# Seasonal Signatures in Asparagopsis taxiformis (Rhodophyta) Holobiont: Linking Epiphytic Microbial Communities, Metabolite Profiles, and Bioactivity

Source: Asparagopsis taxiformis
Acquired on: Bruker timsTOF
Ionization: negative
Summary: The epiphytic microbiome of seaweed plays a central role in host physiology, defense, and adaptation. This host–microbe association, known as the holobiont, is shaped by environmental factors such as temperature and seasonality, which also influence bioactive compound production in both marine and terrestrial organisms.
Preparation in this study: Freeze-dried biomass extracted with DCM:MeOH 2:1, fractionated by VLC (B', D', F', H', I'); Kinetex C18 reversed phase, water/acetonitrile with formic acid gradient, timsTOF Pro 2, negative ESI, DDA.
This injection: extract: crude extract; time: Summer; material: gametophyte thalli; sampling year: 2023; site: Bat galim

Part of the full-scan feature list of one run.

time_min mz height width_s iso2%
4.79 528.680 1.6e3 5 -
4.81 242.177 3.3e3 10 -
4.81 438.665 1.6e3 8 -
4.81 400.709 1.2e3 9 -
4.94 454.627 2.6e3 10 -
4.94 450.632 2.5e3 11 -
4.96 518.651 1.7e3 4 -
4.98 284.742 1.4e3 9 -
4.98 164.899 1.3e3 10 -
5.01 178.051 2.7e3 8 -
5.03 500.817 1.2e3 13 -
5.05 182.989 1.4e3 24 -
5.06 428.822 1.4e3 4 -
5.06 367.213 1.3e3 7 -
5.08 300.791 3.3e3 7 -
5.12 462.633 2.3e3 8 -
5.15 276.799 1.5e3 50 -
5.17 348.737 2.4e3 8 -
5.17 299.045 1.5e3 18 -
5.17 170.845 1.4e3 7 -
5.17 312.823 1.2e3 8 -
5.19 346.739 3.3e3 7 -
5.19 160.947 1.7e3 5 -
5.21 434.845 1.3e3 6 -
5.21 174.841 1.2e3 27 -
5.23 332.719 2.0e3 32 -
5.23 138.875 1.8e3 13 -
5.23 241.075 1.3e3 15 -
5.25 458.633 3.1e3 16 -
5.25 456.632 1.8e3 6 -
5.27 286.741 3.1e3 14 -
5.27 144.965 1.8e3 130 -
5.29 482.615 3.0e3 6 -
5.29 402.638 2.8e3 7 -
5.29 498.583 2.0e3 7 -
5.29 284.742 1.8e3 9 -
5.29 288.738 1.5e3 8 -
5.31 192.806 2.7e3 8 -
5.31 162.901 2.0e3 22 -
5.31 333.147 2.0e3 7 -
5.31 164.900 1.8e3 15 -
5.31 301.053 1.2e3 13 -
5.33 221.067 2.9e3 22 -
5.33 240.079 2.8e3 31 -
5.33 261.060 2.8e3 27 -
5.37 450.643 2.9e3 4 -
5.37 446.647 2.3e3 4 -
5.39 536.548 2.9e3 7 -
5.39 542.542 2.6e3 7 -
5.40 546.114 2.3e3 6 -
5.47 312.769 2.2e3 5 -
5.47 310.771 1.9e3 6 -
5.49 355.151 2.8e3 6 -
5.53 598.560 3.1e3 5 -
5.53 596.561 2.7e3 6 -
5.53 600.557 1.9e3 5 -
5.55 309.172 2.5e3 12 -
5.55 277.182 2.3e3 6 -
5.55 182.989 1.5e3 10 -
5.57 636.515 2.2e3 6 -
5.57 648.504 2.2e3 5 -
5.57 440.681 2.1e3 6 -
5.57 644.546 2.0e3 5 -
5.59 442.679 3.3e3 7 -
5.61 684.502 1.9e3 4 -
5.61 312.824 1.2e3 21 -
5.63 223.101 3.2e3 9 -
5.64 357.994 3.2e3 7 -
5.64 359.992 2.7e3 7 -
5.64 138.876 1.5e3 46 -
5.66 164.900 1.3e3 9 -
5.68 736.484 1.9e3 4 -
5.70 500.640 1.9e3 4 -
5.70 218.832 1.4e3 22 -
5.71 498.642 1.8e3 4 -
5.71 418.715 1.8e3 4 -
5.71 270.943 1.3e3 13 -
5.71 162.902 1.2e3 6 -
5.73 442.642 3.1e3 8 -
5.75 654.508 2.3e3 6 -
5.75 652.512 1.9e3 5 -
5.78 468.659 2.1e3 4 -
5.80 545.724 2.7e3 4 -
5.80 313.120 2.3e3 7 -
5.80 170.845 1.6e3 9 -
5.82 368.677 3.2e3 50 -
5.82 300.092 1.8e3 4 -
5.82 397.819 1.7e3 5 -
5.82 416.843 1.7e3 38 -
5.85 376.669 3.0e3 49 -
5.85 724.416 2.6e3 4 -
5.85 216.833 2.1e3 44 -
5.87 718.422 2.9e3 5 -
5.87 246.930 1.5e3 36 -
5.88 676.470 2.8e3 6 -
5.88 678.468 2.4e3 6 -
5.88 768.406 2.2e3 5 -
5.88 674.473 1.8e3 4 -
5.88 270.943 1.5e3 15 -
5.92 580.594 1.9e3 4 -
5.92 248.815 1.6e3 33 -
5.94 162.960 2.5e3 160 -
5.94 166.958 1.6e3 34 -
5.94 434.845 1.4e3 31 -
5.95 235.101 2.7e3 7 -
5.95 310.878 2.0e3 150 -
5.95 162.902 1.3e3 11 -
5.99 312.915 3.4e3 154 -
5.99 167.108 2.6e3 6 -
5.99 156.944 1.4e3 8 -
6.01 374.712 3.2e3 43 -
6.01 204.914 2.7e3 177 -
6.01 100.986 2.5e3 162 -
6.01 578.036 2.3e3 4 -
6.01 350.871 2.0e3 106 -
6.01 140.938 1.6e3 7 -
6.02 440.861 3.2e3 80 -
6.02 506.833 1.9e3 63 -
6.02 335.224 1.5e3 9 -
6.04 124.925 2.9e3 6 -
6.04 126.922 2.3e3 10 -
6.04 138.940 2.2e3 11 -
6.06 372.714 3.5e3 8 -
6.06 376.710 2.4e3 48 -
6.08 572.544 3.2e3 5 -
6.11 140.978 2.7e3 188 -
6.11 209.155 1.8e3 7 -
6.18 272.797 3.1e3 6 -
6.18 286.740 1.8e3 44 -
6.21 266.808 2.7e3 6 -
6.24 616.493 2.3e3 6 -
6.24 292.765 1.4e3 25 -
6.26 118.912 1.7e3 12 -
6.26 312.824 1.3e3 12 -
6.28 179.108 2.1e3 5 -
6.30 294.763 1.6e3 35 -
6.34 364.715 2.7e3 6 -
6.34 269.213 2.1e3 12 -
6.34 117.929 1.4e3 14 -
6.36 241.218 1.9e3 16 -
6.36 600.470 1.8e3 5 -
6.36 394.852 1.6e3 18 -
6.36 162.901 1.1e3 7 -
6.38 166.958 1.8e3 71 -
6.40 359.816 2.3e3 7 -
6.44 244.906 2.0e3 165 -
6.47 606.605 1.6e3 4 -
6.49 608.602 1.6e3 5 -
6.51 669.318 2.5e3 4 -
6.52 230.811 3.1e3 108 -
6.52 228.814 3.0e3 72 -
6.54 416.844 1.9e3 22 -
6.56 640.526 2.2e3 6 -
6.60 271.229 2.7e3 13 -
6.60 527.254 1.8e3 8 -
6.62 467.091 3.2e3 11 -
6.64 421.143 2.4e3 6 -
6.66 385.167 3.3e3 8 -
6.66 300.810 2.8e3 6 -
6.66 218.831 1.9e3 14 -
6.69 214.835 1.3e3 10 -
6.75 506.833 1.1e3 12 -
6.78 286.740 2.5e3 12 -
6.80 269.133 3.0e3 5 -
6.81 350.871 1.7e3 15 -
6.87 563.270 1.9e3 5 -
6.87 180.827 1.6e3 19 -
6.89 271.141 2.2e3 5 -
6.89 541.288 2.0e3 6 -
6.89 351.162 1.7e3 6 -
6.89 326.188 1.5e3 8 -
6.91 596.654 2.4e3 4 -
6.92 351.221 2.7e3 5 -
6.94 293.213 2.9e3 8 -
7.01 705.213 2.5e3 5 -
7.03 750.906 2.3e3 12 -
7.03 274.182 2.1e3 6 -
7.05 705.293 2.5e3 5 -
7.07 288.227 2.1e3 54 -
7.11 184.823 1.6e3 14 -
7.11 180.827 1.6e3 10 -
7.13 618.676 2.4e3 6 -
7.13 128.933 1.3e3 14 -
7.17 188.906 1.5e3 21 -
7.21 328.881 1.6e3 33 -
7.22 421.228 2.9e3 5 -
7.22 319.231 2.0e3 17 -
7.22 240.793 1.6e3 13 -
7.24 126.936 2.0e3 38 -
7.26 242.790 1.6e3 19 -
7.28 291.165 1.9e3 4 -
7.28 509.290 1.5e3 4 -
7.29 244.906 1.4e3 8 -
7.34 288.227 2.1e3 54 -
7.34 299.260 1.5e3 6 -
7.38 697.340 2.3e3 5 -
7.38 679.340 1.8e3 5 -
7.38 529.799 1.6e3 7 -
7.38 144.965 1.5e3 8 -
7.44 653.304 3.2e3 4 -
